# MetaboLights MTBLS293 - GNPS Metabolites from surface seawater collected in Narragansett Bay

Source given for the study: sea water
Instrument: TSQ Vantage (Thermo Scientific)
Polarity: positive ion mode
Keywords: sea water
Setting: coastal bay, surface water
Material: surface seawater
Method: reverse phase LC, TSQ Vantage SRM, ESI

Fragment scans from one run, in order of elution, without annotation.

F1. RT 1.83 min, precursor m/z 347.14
303.08 100
288.19 22
227.01 11
209.00 5
182.17 5
244.22 5
332.19 5
317.11 4
186.19 4
300.95 4
279.15 3
285.25 3
228.26 3
183.25 3
304.36 3
187.37 2
242.24 2
230.30 2
314.25 2

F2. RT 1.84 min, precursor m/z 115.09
96.95 100
74.03 83
87.92 66
71.93 37
87.00 19
72.86 13
69.98 6
59.98 5
97.95 4
58.00 4
85.19 4
68.12 3
80.03 2

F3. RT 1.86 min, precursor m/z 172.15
172.07 100
88.88 94
90.01 65
125.93 41
72.03 35
130.11 28
154.11 23
155.02 21
87.98 19
116.07 16
130.76 15
101.92 11
72.94 8
142.05 8
114.10 7
113.19 4
111.08 3
136.11 3
139.99 3
97.03 3
58.04 2
144.99 2
112.06 2
83.81 2
59.08 2

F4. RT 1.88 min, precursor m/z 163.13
106.93 100
120.85 82
90.96 58
121.89 56
89.04 25
145.06 21
163.17 17
73.05 16
118.96 13
108.97 10
101.04 10
135.11 7
146.03 5
138.89 4
120.04 2
136.12 2
84.04 2
103.88 2

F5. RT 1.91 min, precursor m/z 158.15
158.06 100
101.92 41
116.84 26
106.94 7
139.99 6
116.03 2
131.19 2
141.01 2
111.36 2
112.16 2
115.12 2
73.97 1
56.95 1
87.90 1
127.75 1
125.79 1
58.92 1
72.03 1

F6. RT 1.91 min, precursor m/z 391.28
280.77 100
150.94 95
149.95 60
148.91 46
169.01 29
281.30 25
334.24 22
168.04 19
262.89 13
261.72 13
278.65 12
322.36 11
375.70 8
262.28 7
196.21 3
348.67 2

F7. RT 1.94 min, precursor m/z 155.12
98.84 100
108.93 62
136.98 58
155.11 32
127.05 12
113.01 9
126.15 6
93.05 5
72.92 4
111.02 3
95.02 2

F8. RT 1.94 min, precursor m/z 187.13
169.04 100
87.96 59
187.18 42
141.12 24
112.99 22
159.11 17
146.02 16
155.01 13
130.11 12
160.39 10
124.87 8
137.13 8
80.98 6
115.07 5
158.23 5
127.14 4
75.92 4
150.99 4
111.32 4
168.28 4
114.03 4
85.03 4
144.90 3
102.03 3
90.80 3
86.94 2
100.04 2
167.19 2
88.95 2

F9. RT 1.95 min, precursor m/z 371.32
259.07 100
147.04 79
128.95 44
274.12 19
291.11 16
110.98 15
241.03 11
355.34 11
245.00 11
330.98 8
181.08 6
243.36 6
353.34 4
272.79 4
290.54 2

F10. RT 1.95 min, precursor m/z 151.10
88.90 100
132.97 68
151.04 15
107.07 13
123.12 12
108.98 12
109.95 11
95.09 3
80.83 3
106.02 3
124.24 3
104.90 3

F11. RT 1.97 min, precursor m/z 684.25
486.77 100
666.73 76
324.85 70
487.30 39
503.08 33
616.20 21
325.37 12
220.83 4

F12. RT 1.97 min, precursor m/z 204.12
144.93 100
84.84 99
163.00 24
204.08 18
59.98 15
143.97 13
185.93 13
102.02 6
186.98 5
127.02 4
167.88 4
161.90 3
138.18 2
124.02 2

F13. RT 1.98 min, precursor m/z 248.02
230.56 100
248.40 22
132.91 20
188.82 14
84.98 13
229.10 10
174.07 6
186.22 5
210.90 4
188.07 4
220.03 3
192.23 3
203.47 2

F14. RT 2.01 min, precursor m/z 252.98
235.64 100
197.14 36
234.97 18
217.03 9
104.20 6
137.90 6
211.90 4
193.08 4
225.22 3
121.09 3
195.00 3
207.26 3
234.24 3
131.97 2
253.22 2
203.48 2
216.15 2
215.03 2

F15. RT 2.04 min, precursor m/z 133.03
114.91 100
87.95 73
115.85 46
96.92 28
86.97 26
88.89 15
133.00 14
90.10 12
113.97 11
105.07 9
103.07 8
100.12 7
90.99 6
73.91 6
71.92 5
99.14 3
92.11 3
74.88 2

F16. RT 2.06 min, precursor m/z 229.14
211.05 100
146.83 38
128.95 24
193.09 7
141.02 5
229.14 5
186.95 5
111.05 4
101.04 3
142.15 2
144.93 2
151.03 2

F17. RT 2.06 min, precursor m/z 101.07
59.88 100
82.92 69
58.85 20
72.06 11
83.94 9
72.93 6
101.29 3
58.03 3
74.07 3
57.12 2

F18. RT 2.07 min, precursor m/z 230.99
194.96 100
213.21 33
189.21 17
189.84 17
199.31 14
150.87 14
201.23 10
144.92 8
185.03 7
214.00 7
221.64 7
203.03 6
141.09 5
150.25 5
171.99 4
231.25 4
154.87 3
188.03 3
121.86 3
93.36 3
147.11 3
114.87 3
142.28 3
108.94 3
174.94 3
138.36 3
212.04 2
148.86 2
119.03 2
130.96 2
73.03 2
135.03 2

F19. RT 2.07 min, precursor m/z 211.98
211.99 100
194.08 65
123.84 56
170.97 55
195.10 30
169.11 26
170.29 26
175.87 23
165.09 12
70.90 11
156.07 11
108.93 10
97.00 9
153.06 9
130.00 9
195.99 9
88.99 8
167.30 8
185.01 7
155.11 6
166.42 6
140.89 6
168.28 5
117.23 5
147.91 5
105.87 5
122.99 5
135.26 5
193.19 4
184.36 4
138.05 4
161.20 3
96.11 3
98.94 3
154.37 3
188.44 3

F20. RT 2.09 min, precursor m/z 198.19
157.97 100
181.04 60
110.96 49
96.96 36
83.94 35
97.93 30
95.95 23
81.00 21
122.13 20
163.09 20
120.92 19
82.94 17
94.95 16
68.92 16
108.10 13
94.01 13
106.96 13
149.21 12
110.08 12
99.96 11
69.97 11
112.11 10
92.94 10
153.17 10
114.12 10
129.03 9
85.89 8
138.99 8
70.89 8
79.98 8
115.04 8
140.01 8
85.07 7
125.16 7
157.10 7
128.10 7

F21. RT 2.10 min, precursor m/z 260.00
218.94 100
243.02 33
147.08 18
242.09 14
223.81 13
218.38 13
236.54 7
241.29 5
180.90 4
217.86 3
203.05 3
229.17 3
129.99 3
186.39 3
171.07 3
202.06 3
175.43 2
225.00 2
178.20 2
98.99 2
145.36 2
201.05 2

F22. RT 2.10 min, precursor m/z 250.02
232.95 100
232.20 91
208.97 43
192.97 38
134.91 36
208.22 34
213.98 26
231.20 25
223.25 18
189.37 18
222.34 13
161.05 12
83.04 11
136.87 10
187.26 8
199.28 7
154.24 6
204.06 6
109.16 6
221.27 6
167.03 5
164.13 4
196.87 4
141.25 4
118.80 4
155.11 3
153.04 3
178.89 3
167.95 2

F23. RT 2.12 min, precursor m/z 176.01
157.97 100
134.73 26
159.07 19
88.92 17
134.00 17
130.04 13
131.07 12
143.88 10
133.18 7
145.00 6
99.90 6
143.05 5
139.97 4
147.16 4
176.15 3
116.95 3
86.87 2
107.80 2
71.04 2
103.03 2
140.96 2
101.05 2
160.20 2

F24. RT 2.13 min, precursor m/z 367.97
200.01 100
252.68 52
305.27 43
350.11 43
350.79 35
249.99 30
270.15 27
149.15 17
278.92 17
287.58 17
326.75 15
339.25 13
348.70 9
331.62 5
255.08 2

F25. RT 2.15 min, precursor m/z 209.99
168.79 100
129.95 39
173.67 28
192.13 19
194.02 15
210.10 14
193.02 13
180.93 5
154.07 5
157.20 4
150.11 4
183.18 4
137.18 4
186.87 4
166.11 4
182.09 2

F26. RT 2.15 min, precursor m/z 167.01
125.84 100
148.96 19
110.95 14
167.12 6
140.09 5
149.99 2

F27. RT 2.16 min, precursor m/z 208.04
166.83 100
189.93 61
208.32 31
191.14 31
149.01 23
162.01 23
190.56 19
166.11 18
124.16 14
180.36 11
189.03 11
184.90 10
132.02 9
130.39 9
178.03 9
73.99 7
121.07 7
123.24 7
147.37 7
139.07 7
152.20 6
111.01 6
73.12 5
163.07 5
133.96 5
179.07 5
161.03 5
181.12 4
173.12 4
164.84 3
112.11 3
126.03 3
151.03 2
150.36 2
144.13 2
132.97 2

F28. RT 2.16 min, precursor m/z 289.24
145.02 100
270.97 90
247.90 62
271.88 34
208.64 27
217.24 17
188.97 17
215.37 16
261.30 16
172.24 14
115.29 14
206.17 12
229.03 10
250.08 9
100.03 8
185.27 8
163.05 7
118.87 7
274.11 7
245.06 7
171.22 5
168.30 5
109.14 5
288.92 3

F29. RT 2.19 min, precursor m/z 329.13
314.13 100
283.12 88
269.96 40
260.96 34
329.14 30
296.01 24
274.87 24
311.08 20
226.24 16
225.13 16
233.17 16
184.14 14
253.02 12
269.20 10
168.35 10
279.03 9
252.22 8
149.98 7
240.95 7
251.20 6
281.01 6
187.22 6
197.03 6
145.90 5
205.15 5
315.29 4
158.04 4
209.05 4
208.36 3
136.25 3
189.33 3
176.91 3
176.05 3
207.09 3
288.07 2
297.03 2

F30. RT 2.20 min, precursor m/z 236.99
180.11 100
179.21 70
195.85 55
237.22 48
195.02 47
218.99 44
181.27 36
191.18 23
201.23 14
101.22 14
163.14 14
207.12 12
156.97 11
151.18 11
189.01 11
145.43 11
190.14 10
142.06 10
175.07 9
94.99 8
96.91 8
215.20 7
154.12 7
177.05 6
196.36 6
115.96 6
123.11 6
164.63 5
178.20 5
198.96 5
191.88 5
103.13 5
131.04 5
104.98 5
204.61 5
137.02 4

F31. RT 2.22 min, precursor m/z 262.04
244.83 100
225.82 98
243.97 98
204.84 85
225.21 83
262.22 79
220.67 73
243.25 65
238.93 46
247.08 35
218.16 32
230.10 31
219.91 29
107.12 23
159.26 22
216.99 21
223.91 21
198.28 19
202.11 16
193.37 16
165.08 15
216.13 14
182.04 13
132.80 13
146.87 12
208.96 11
90.97 10
182.72 10
159.98 9
171.06 8
178.30 8
206.20 6
179.04 6
188.00 5
207.00 4
125.00 4

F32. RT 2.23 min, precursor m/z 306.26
288.98 100
269.52 26
252.92 14
288.12 11
216.84 10
145.05 7
260.01 4
243.92 2

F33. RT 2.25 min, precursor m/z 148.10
129.82 100
101.98 30
147.96 27
127.37 22
103.81 17
86.21 12
105.07 9
124.42 9
120.07 8
121.12 3
106.11 3
67.95 3
131.34 2
113.95 2

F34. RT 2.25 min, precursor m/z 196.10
154.88 100
177.90 59
196.26 35
161.06 35
179.01 29
152.38 9
149.90 9
94.99 9
135.06 8
168.06 8
107.10 7
123.22 7
83.97 6
90.98 5
149.06 5
133.12 4
112.17 4
133.98 3
143.00 3
118.89 3
108.81 3
82.87 3
165.91 3
97.87 3
151.14 3
104.98 3
157.63 3
164.00 2
135.93 2
160.23 2
138.32 2

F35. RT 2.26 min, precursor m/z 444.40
427.07 100
426.40 58
356.96 30
346.06 16
371.53 10
427.61 8
184.20 6
434.78 6
402.88 5
335.78 5

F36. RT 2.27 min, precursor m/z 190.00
148.98 100
173.00 87
157.89 56
172.05 41
118.13 30
147.98 26
145.09 24
63.91 24
166.90 19
116.08 14
145.93 13
144.14 12
134.08 12
189.92 10
151.89 9
129.23 8
149.87 5
170.03 5
130.22 4
82.89 4
119.03 4
133.12 4
161.86 3
128.14 3
147.20 3

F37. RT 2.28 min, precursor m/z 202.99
184.96 100
162.11 86
161.03 46
174.26 39
203.02 39
170.89 38
156.89 37
166.98 37
175.00 36
159.26 18
113.76 17
150.05 17
115.89 15
143.08 14
159.99 12
95.00 12
68.74 11
84.85 11
97.01 11
184.34 10
175.99 10
144.15 10
166.15 9
101.95 9
153.15 7
158.12 7
113.01 6
185.88 6
137.13 6
96.11 5
108.95 4
131.14 4
66.96 4
124.71 4
179.55 3
120.89 3

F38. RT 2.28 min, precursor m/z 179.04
161.07 100
137.07 96
179.04 72
150.96 33
164.11 27
121.09 22
88.92 21
97.07 18
137.94 17
88.07 13
152.06 9
131.07 9
119.95 8
160.03 8
122.89 7
135.12 7
90.07 6
133.15 6
107.20 5
115.03 5
117.09 5
118.75 5
104.76 5
161.95 4
72.29 3
154.94 3
119.34 3
126.11 3
144.19 2
135.79 2
142.88 2
81.04 2

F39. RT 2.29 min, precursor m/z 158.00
116.91 100
158.03 71
106.87 32
101.96 21
140.04 7
140.92 4

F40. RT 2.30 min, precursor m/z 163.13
120.93 100
107.03 82
121.88 50
90.89 49
144.87 47
89.08 35
134.89 32
73.02 26
163.04 18
117.00 17
120.02 11
146.10 11
101.17 10
105.04 10
88.13 8
101.96 8
142.02 7
139.04 7
82.83 5
119.09 5
136.09 5
98.86 5
87.08 4
54.98 3
58.85 3
83.99 3
146.79 3
